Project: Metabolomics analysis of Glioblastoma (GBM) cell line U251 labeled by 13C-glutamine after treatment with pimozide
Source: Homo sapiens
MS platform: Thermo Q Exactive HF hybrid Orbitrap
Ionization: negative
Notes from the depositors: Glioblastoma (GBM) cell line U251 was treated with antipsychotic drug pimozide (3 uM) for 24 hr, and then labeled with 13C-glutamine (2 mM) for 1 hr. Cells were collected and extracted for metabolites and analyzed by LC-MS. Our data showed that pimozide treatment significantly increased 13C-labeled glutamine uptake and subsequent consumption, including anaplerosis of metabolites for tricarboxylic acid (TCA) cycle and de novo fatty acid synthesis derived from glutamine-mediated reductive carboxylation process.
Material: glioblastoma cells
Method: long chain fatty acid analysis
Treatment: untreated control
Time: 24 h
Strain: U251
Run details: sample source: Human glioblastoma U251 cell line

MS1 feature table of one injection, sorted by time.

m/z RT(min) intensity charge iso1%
504.117 8.67 8.4e4 - -
451.171 8.67 7.6e4 - -
385.180 8.67 7.4e4 - -
365.004 8.67 6.4e4 - -
299.075 8.68 7.1e4 - -
385.011 8.68 6.3e4 - -
355.000 8.68 8.7e4 - -
370.992 8.68 7.6e4 - -
332.999 8.68 7.7e4 - -
331.002 8.68 6.6e4 - -
358.994 8.68 9.7e4 - -
505.009 8.69 1.1e5 - -
284.141 8.69 7.6e4 - -
497.025 8.69 7.1e4 - -
561.037 8.69 7.1e4 - -
572.330 8.69 6.2e4 1 31
337.011 8.69 9.0e4 - -
515.012 8.70 7.4e4 - -
394.237 8.70 7.1e4 - -
341.180 8.70 3.0e5 1 22
369.196 8.70 1.2e5 - -
519.027 8.71 1.2e5 - -
338.989 8.71 7.2e4 - -
496.305 8.72 1.3e5 - -
397.308 8.72 8.7e4 - -
283.155 8.72 7.8e4 - -
534.285 8.73 6.5e4 - -
282.099 8.74 2.9e5 - -
373.260 8.74 7.0e4 - -
623.306 8.74 6.9e4 1 35
253.083 8.74 3.0e5 - -
223.134 8.74 2.2e5 - -
509.327 8.74 9.8e4 1 29
495.312 8.74 9.4e4 - -
241.145 8.75 8.0e4 - -
424.248 8.76 1.1e5 1 31
416.322 8.76 2.5e5 1 16
302.234 8.77 2.1e5 1 20
495.370 8.77 2.0e5 1 33
288.218 8.77 1.8e5 1 17
481.354 8.77 1.5e5 1 31
253.123 8.77 7.4e4 - -
487.250 8.77 6.9e4 - -
417.280 8.77 3.8e5 1 24
731.423 8.78 7.0e4 1 40
269.176 8.78 6.2e4 - -
393.250 8.78 4.2e5 1 22
407.266 8.78 4.0e5 1 22
468.237 8.80 1.4e5 - -
586.347 8.80 8.1e4 1 35
279.127 8.80 7.8e4 - -
456.017 8.81 7.0e4 - -
243.197 8.82 1.3e5 - -
438.214 8.83 1.7e5 - -
207.140 8.83 6.6e4 - -
308.191 8.84 1.6e5 1 13
481.303 8.85 2.9e5 1 26
247.171 8.85 6.3e4 - -
467.287 8.85 3.0e5 1 24
281.176 8.85 1.3e5 - -
263.132 8.85 7.1e4 - -
365.119 8.86 2.6e5 - -
252.135 8.86 9.2e4 - -
435.207 8.86 7.7e4 - -
208.098 8.86 3.0e5 1 13
285.207 8.86 2.5e5 1 17
366.122 8.86 7.1e4 - -
415.198 8.87 1.3e5 - -
429.214 8.87 7.2e4 - -
373.260 8.88 9.1e4 1 23
297.153 8.89 1.2e5 - -
229.181 8.89 8.2e4 - -
448.275 8.90 7.4e4 - -
257.213 8.92 6.6e4 - -
540.295 8.93 2.0e5 1 29
630.374 8.94 2.0e5 1 36
556.336 8.94 7.4e4 - -
615.317 8.95 2.7e5 1 31
499.316 8.95 9.0e4 1 26
600.363 8.96 9.7e4 1 32
219.140 8.97 9.0e4 - -
311.133 9.00 1.2e5 1 19
285.117 9.00 2.5e5 - -
219.082 9.00 6.6e4 - -
255.161 9.01 2.2e5 1 16
448.248 9.01 7.0e4 - -
342.183 9.01 7.3e4 - -
598.347 9.02 1.4e5 1 40
341.180 9.03 3.6e5 - -
311.187 9.03 2.9e5 - -
211.098 9.03 1.6e5 - -
337.203 9.04 3.1e5 - -
338.206 9.05 7.3e4 - -
526.324 9.06 7.3e4 - -
215.166 9.06 2.9e5 1 13
536.300 9.07 3.9e5 - -
550.316 9.07 2.8e5 1 31
537.303 9.07 1.2e5 - -
291.163 9.07 6.6e4 - -
340.286 9.08 7.4e4 - -
470.034 9.08 7.0e4 - -
437.223 9.08 1.0e5 1 25
335.187 9.09 1.2e5 1 21
315.198 9.09 1.0e5 - -
465.280 9.09 6.2e4 - -
388.308 9.09 6.1e4 - -
374.292 9.10 9.0e4 1 25
313.239 9.10 2.6e5 1 20
276.161 9.11 1.3e5 1 18
495.292 9.11 6.8e4 - -
257.213 9.11 1.5e5 1 16
567.258 9.13 1.5e5 1 28
584.231 9.14 2.5e5 - -
580.288 9.14 1.7e5 1 30
452.279 9.14 1.6e5 - -
251.202 9.14 1.1e5 - -
252.124 9.14 8.0e4 - -
594.303 9.15 2.9e5 1 30
509.301 9.15 2.4e5 1 26
440.302 9.15 9.0e4 - -
525.334 9.15 7.7e4 - -
253.083 9.15 3.3e5 - -
608.319 9.15 1.3e5 1 29
502.271 9.15 1.0e5 1 26
556.326 9.15 1.0e5 1 35
257.176 9.15 9.2e4 - -
585.233 9.15 9.0e4 1 37
539.348 9.15 7.6e4 - -
638.442 9.16 7.7e4 1 38
225.150 9.17 3.9e5 1 14
565.363 9.17 6.7e4 - -
551.351 9.17 7.7e4 - -
267.160 9.18 8.9e4 - -
433.333 9.19 1.5e5 1 34
404.151 9.19 2.0e5 - -
253.143 9.19 2.3e5 1 15
300.067 9.19 1.5e5 1 24
239.128 9.19 2.5e5 1 13
271.065 9.19 8.9e4 - -
333.117 9.19 8.3e4 - -
375.165 9.20 1.2e5 - -
294.180 9.20 1.1e5 - -
391.244 9.20 9.4e4 - -
474.222 9.20 7.5e4 - -
227.093 9.20 1.2e5 - -
390.241 9.20 3.7e5 - -
473.218 9.20 2.4e5 - -
329.234 9.20 1.6e5 - -
283.138 9.20 1.4e5 - -
233.155 9.21 8.3e4 - -
459.202 9.21 2.7e5 1 33
317.140 9.21 9.3e4 - -
469.241 9.23 1.2e5 - -
381.313 9.23 2.4e5 1 26
543.257 9.24 2.0e5 1 31
741.149 9.25 1.2e5 1 43
570.342 9.25 7.4e4 - -
556.326 9.25 8.6e4 1 40
283.080 9.26 3.7e5 1 21
435.207 9.26 1.2e5 1 24
283.155 9.26 6.7e4 - -
405.313 9.27 7.7e4 1 27
228.205 9.27 6.7e4 - -
315.255 9.28 2.3e5 1 19
370.297 9.28 9.0e4 - -
431.322 9.28 7.7e4 1 46
227.202 9.28 4.3e5 - -
430.318 9.28 3.0e5 - -
417.306 9.28 1.1e5 - -
268.098 9.29 9.1e4 - -
448.248 9.29 3.8e5 1 27
540.340 9.30 1.8e5 1 32
267.197 9.30 1.5e5 1 19
483.320 9.31 1.9e5 1 28
255.197 9.31 4.2e5 1 17
271.228 9.32 1.2e5 1 19
360.313 9.32 1.9e5 - -
374.328 9.33 2.2e5 1 25
275.166 9.33 6.3e4 - -
388.344 9.33 1.0e5 - -
311.223 9.33 1.3e5 1 21
604.288 9.35 7.0e4 - -
618.304 9.35 1.1e5 1 28
565.057 9.35 6.7e4 - -
608.230 9.35 9.7e4 1 36
533.300 9.35 8.9e4 1 30
403.193 9.35 6.1e4 - -
297.206 9.35 7.5e4 - -
702.170 9.35 6.1e4 - -
323.187 9.36 1.7e5 1 22
685.368 9.36 6.1e4 - -
450.264 9.37 2.7e5 1 25
701.167 9.37 1.2e5 - -
360.258 9.37 3.1e5 1 24
357.229 9.38 9.9e4 - -
498.263 9.39 1.6e5 1 24
391.287 9.39 6.7e4 - -
408.252 9.40 1.0e5 1 26
392.292 9.40 8.5e4 - -
431.318 9.41 9.6e4 1 30
404.151 9.43 2.6e5 1 26
412.282 9.43 1.4e5 1 27
355.250 9.43 8.3e4 - -
610.247 9.43 7.2e4 1 31
620.320 9.43 7.7e4 - -
270.216 9.44 9.8e4 - -
399.322 9.44 7.1e4 - -
496.305 9.45 1.9e5 - -
367.176 9.45 1.6e5 1 23
510.320 9.45 1.3e5 1 28
327.125 9.45 6.3e4 - -
355.177 9.45 1.7e5 1 20
359.187 9.45 6.9e4 - -
492.237 9.46 1.4e5 - -
365.141 9.46 9.1e4 - -
229.181 9.46 1.7e5 1 15
571.290 9.47 2.4e5 1 29
345.171 9.47 1.1e5 - -
494.253 9.48 2.3e5 1 27
281.176 9.48 1.4e5 1 18
207.103 9.49 2.3e5 - -
498.320 9.49 9.0e4 1 33
239.166 9.49 8.0e4 - -
512.336 9.49 6.9e4 - -
227.166 9.50 2.2e5 1 15
507.321 9.50 1.2e5 - -
495.370 9.51 1.3e5 1 30
481.354 9.51 1.1e5 1 35
484.050 9.51 6.1e4 - -
685.418 9.52 7.5e4 - -
223.134 9.52 2.0e5 - -
255.088 9.52 6.3e4 - -
619.291 9.53 1.4e5 1 26
222.114 9.53 3.0e5 1 14
265.148 9.54 3.1e5 - -
408.253 9.54 2.2e5 - -
285.171 9.54 1.5e5 1 17
249.150 9.54 6.3e4 - -
357.174 9.54 1.1e5 - -
387.239 9.54 6.3e4 - -
450.264 9.55 1.5e5 1 24
298.175 9.55 1.1e5 - -
440.350 9.55 9.7e4 - -
327.254 9.55 1.1e5 1 23
422.328 9.56 4.3e5 1 28
249.163 9.56 1.6e5 - -
391.297 9.57 6.5e4 - -
359.164 9.57 1.2e5 - -
496.304 9.57 9.1e4 1 34
510.320 9.58 6.4e4 - -
374.292 9.58 6.5e4 - -
311.150 9.59 3.2e5 1 18
455.241 9.59 7.7e4 - -
299.223 9.59 1.7e5 1 20
267.160 9.60 1.7e5 1 16
300.201 9.60 1.6e5 - -
528.331 9.60 1.4e5 1 27
324.172 9.61 2.8e5 1 18
526.315 9.62 1.0e5 1 33
309.152 9.62 3.5e5 - -
389.161 9.62 9.1e4 - -
339.218 9.62 7.0e4 - -
407.084 9.62 9.2e4 - -
257.212 9.63 1.2e5 - -
365.141 9.63 1.1e5 - -
258.179 9.63 8.7e4 - -
310.156 9.63 7.2e4 - -
569.274 9.64 2.4e5 1 29
375.145 9.64 1.4e5 - -
597.008 9.64 6.5e4 - -
556.363 9.64 1.0e5 - -
542.346 9.64 1.3e5 1 35
247.170 9.64 1.0e5 - -
379.157 9.64 6.9e4 - -
286.211 9.65 1.2e5 - -
479.338 9.65 1.3e5 - -
548.299 9.65 9.7e4 - -
291.161 9.65 9.0e4 - -
493.354 9.65 1.2e5 1 32
534.284 9.65 1.4e5 1 28
225.186 9.66 9.3e4 - -
379.217 9.66 8.2e4 - -
269.176 9.67 2.6e5 - -
357.174 9.67 6.9e4 - -
494.253 9.67 1.8e5 - -
477.359 9.67 1.2e5 1 33
281.176 9.68 2.7e5 1 16
600.332 9.69 1.2e5 1 37
509.337 9.69 3.0e5 1 30
586.321 9.69 2.0e5 1 30
359.186 9.69 7.5e4 - -
523.352 9.69 2.2e5 1 27
279.186 9.70 1.3e5 - -
512.263 9.70 8.4e4 - -
569.023 9.71 1.1e5 - -
562.316 9.71 1.1e5 - -
576.332 9.71 7.8e4 1 38
609.403 9.71 1.2e5 1 39
623.418 9.72 1.0e5 1 41
551.034 9.72 9.6e4 - -
311.168 9.72 8.5e4 - -
606.303 9.72 2.0e5 1 45
478.294 9.72 1.7e5 - -
634.335 9.72 1.3e5 1 37
555.300 9.72 7.3e4 - -
522.997 9.72 6.6e4 - -
620.320 9.72 3.2e5 1 33
770.501 9.72 2.3e5 1 41
528.286 9.72 1.2e5 1 28
611.249 9.72 1.2e5 1 27
582.341 9.72 1.1e5 1 36
535.316 9.73 2.6e5 1 27
209.155 9.73 6.5e4 - -
610.247 9.73 2.9e5 - -
479.297 9.73 1.1e5 - -
579.023 9.73 7.6e4 - -
537.015 9.73 1.0e5 - -
467.011 9.74 6.3e4 - -
355.195 9.74 1.6e5 - -
662.369 9.74 1.3e5 - -
467.323 9.74 1.3e5 - -
676.386 9.74 1.2e5 1 36
587.283 9.74 6.7e4 - -
585.329 9.74 2.7e5 - -
356.281 9.74 2.3e5 - -
526.315 9.74 1.7e5 - -
453.308 9.74 1.4e5 - -
565.056 9.74 6.2e4 - -
342.265 9.75 2.0e5 - -
357.228 9.75 9.5e4 - -
371.256 9.75 1.9e5 1 20
615.053 9.76 7.1e4 - -
283.192 9.76 7.6e4 - -
597.009 9.76 7.3e4 - -
476.339 9.76 6.6e4 - -
315.197 9.76 2.4e5 1 25
309.171 9.76 7.5e4 - -
572.358 9.77 1.3e5 1 27
586.377 9.77 7.7e4 1 34
359.164 9.78 9.2e4 - -
267.196 9.79 1.8e5 1 20
619.016 9.79 7.5e4 - -
505.134 9.79 7.6e4 - -
456.333 9.80 2.6e5 1 31
442.318 9.80 4.4e5 1 26
253.217 9.80 3.8e5 - -
435.206 9.80 1.4e5 1 22
671.387 9.80 2.0e5 - -
396.312 9.80 7.8e4 - -
657.372 9.81 1.9e5 - -
254.221 9.81 7.4e4 - -
672.391 9.81 7.2e4 - -
611.030 9.81 6.7e4 - -
485.150 9.81 6.8e4 - -
658.376 9.81 6.2e4 - -
484.155 9.81 1.5e5 - -
611.249 9.81 6.3e4 - -
770.501 9.82 6.6e4 1 49
620.320 9.82 1.7e5 1 43
606.302 9.82 1.1e5 1 43
610.247 9.82 1.6e5 - -
555.004 9.82 8.9e4 - -
378.278 9.82 8.4e4 - -
385.308 9.82 7.5e4 - -
634.335 9.82 7.2e4 1 38
242.071 9.83 1.0e5 - -
371.225 9.83 7.4e4 - -
633.037 9.83 7.3e4 - -
528.286 9.83 6.9e4 - -
519.149 9.83 1.8e5 - -
247.072 9.83 1.5e5 - -
323.169 9.83 9.8e4 - -
478.294 9.83 8.3e4 - -
535.315 9.83 1.5e5 - -
494.738 9.83 8.0e4 - -
241.574 9.83 2.7e5 - -
495.152 9.84 8.1e4 - -
629.016 9.84 7.3e4 - -
279.163 9.84 7.5e4 - -
301.111 9.84 1.4e5 - -
547.016 9.84 7.2e4 - -
522.999 9.85 7.0e4 - -
327.218 9.85 1.0e5 - -
435.005 9.85 7.5e4 - -
597.016 9.85 6.7e4 - -
407.328 9.85 1.0e5 - -
249.079 9.85 3.6e5 - -
281.176 9.85 1.4e5 - -
573.181 9.85 9.3e4 - -
583.039 9.86 1.0e5 - -
763.326 9.86 1.7e5 1 51
716.421 9.86 7.5e4 - -
549.016 9.86 7.0e4 - -
785.307 9.86 6.6e4 - -
441.111 9.86 6.8e4 - -
212.655 9.86 6.5e4 - -
399.250 9.87 1.0e5 - -
367.073 9.87 1.3e5 - -
249.580 9.87 1.1e5 - -
415.139 9.87 1.1e5 - -
